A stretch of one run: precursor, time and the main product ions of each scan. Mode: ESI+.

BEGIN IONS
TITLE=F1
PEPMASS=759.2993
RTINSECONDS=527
283.106 19
323.907 15
353.063 14
354.866 18
383.199 17
396.988 17
431.925 17
489.020 14
508.266 15
557.210 15
683.281 20
691.313 100
692.315 63
693.307 14
END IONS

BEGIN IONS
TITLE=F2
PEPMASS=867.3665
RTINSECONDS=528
169.062 14
244.050 15
332.859 15
337.106 80
338.113 20
519.021 16
553.257 100
553.627 16
554.257 54
555.841 13
574.232 17
691.311 19
692.329 14
749.272 24
END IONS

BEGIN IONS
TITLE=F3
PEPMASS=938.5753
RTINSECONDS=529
135.002 7
136.071 7
140.070 8
220.176 8
236.159 15
250.179 13
251.181 8
362.302 11
378.050 7
408.311 17
553.257 100
553.393 7
554.263 29
555.266 13
END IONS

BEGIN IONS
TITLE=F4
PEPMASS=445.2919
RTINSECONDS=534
102.058 8
109.061 11
125.026 9
138.903 7
175.067 7
191.086 7
264.893 8
333.164 16
334.178 8
388.240 9
389.224 21
390.234 7
443.346 8
445.293 100
END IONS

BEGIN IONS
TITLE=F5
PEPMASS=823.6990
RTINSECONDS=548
146.981 9
177.087 25
184.074 18
296.226 10
309.181 9
401.122 10
423.347 100
423.408 14
424.276 9
424.350 26
432.170 8
482.772 8
521.256 10
650.567 10
END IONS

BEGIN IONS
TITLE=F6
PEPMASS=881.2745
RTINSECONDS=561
162.062 11
184.074 49
185.083 9
202.046 10
422.910 11
471.105 100
472.104 34
473.104 68
473.167 10
474.102 10
489.333 11
876.684 11
877.664 17
879.690 10
END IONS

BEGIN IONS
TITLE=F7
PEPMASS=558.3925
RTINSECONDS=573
133.063 22
133.094 28
151.076 23
177.092 26
178.093 19
179.072 47
197.080 100
236.126 37
237.133 38
239.096 23
334.119 26
446.254 19
447.264 19
448.269 20
END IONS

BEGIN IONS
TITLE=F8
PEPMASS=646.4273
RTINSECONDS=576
82.945 9
205.085 24
223.101 13
234.147 10
280.153 32
282.140 12
283.115 10
474.281 12
526.383 9
534.296 9
568.418 10
586.405 29
644.402 13
646.431 100
END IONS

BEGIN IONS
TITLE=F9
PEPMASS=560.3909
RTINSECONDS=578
133.061 18
169.083 19
180.137 18
197.082 46
236.128 15
254.136 22
305.172 26
388.243 20
389.242 15
448.262 24
500.365 37
501.372 30
558.373 35
560.389 100
END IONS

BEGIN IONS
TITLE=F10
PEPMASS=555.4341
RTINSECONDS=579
162.056 21
163.110 35
190.125 26
191.120 22
197.077 24
208.133 46
218.117 18
226.142 28
236.129 100
237.130 22
252.120 33
254.140 64
386.236 27
446.247 24
END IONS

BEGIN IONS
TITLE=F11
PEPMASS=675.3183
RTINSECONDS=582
134.091 9
165.030 9
215.079 18
218.929 12
223.050 12
224.122 15
233.090 9
279.092 8
302.808 9
309.281 10
352.795 9
372.225 9
509.190 13
675.319 100
END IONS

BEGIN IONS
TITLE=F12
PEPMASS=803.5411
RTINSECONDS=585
176.065 11
184.073 84
254.831 12
273.125 13
284.805 13
310.283 12
334.319 10
348.952 10
355.425 10
413.263 100
414.271 36
415.275 11
554.287 11
566.044 12
END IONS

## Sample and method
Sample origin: Homo sapiens
MS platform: maXis
Study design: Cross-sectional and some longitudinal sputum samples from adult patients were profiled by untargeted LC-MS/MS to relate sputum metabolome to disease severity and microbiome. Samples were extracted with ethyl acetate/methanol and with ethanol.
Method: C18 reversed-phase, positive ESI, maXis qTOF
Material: mouth rinse
Project: Cross Sectional CF Sputum Samples
MassIVE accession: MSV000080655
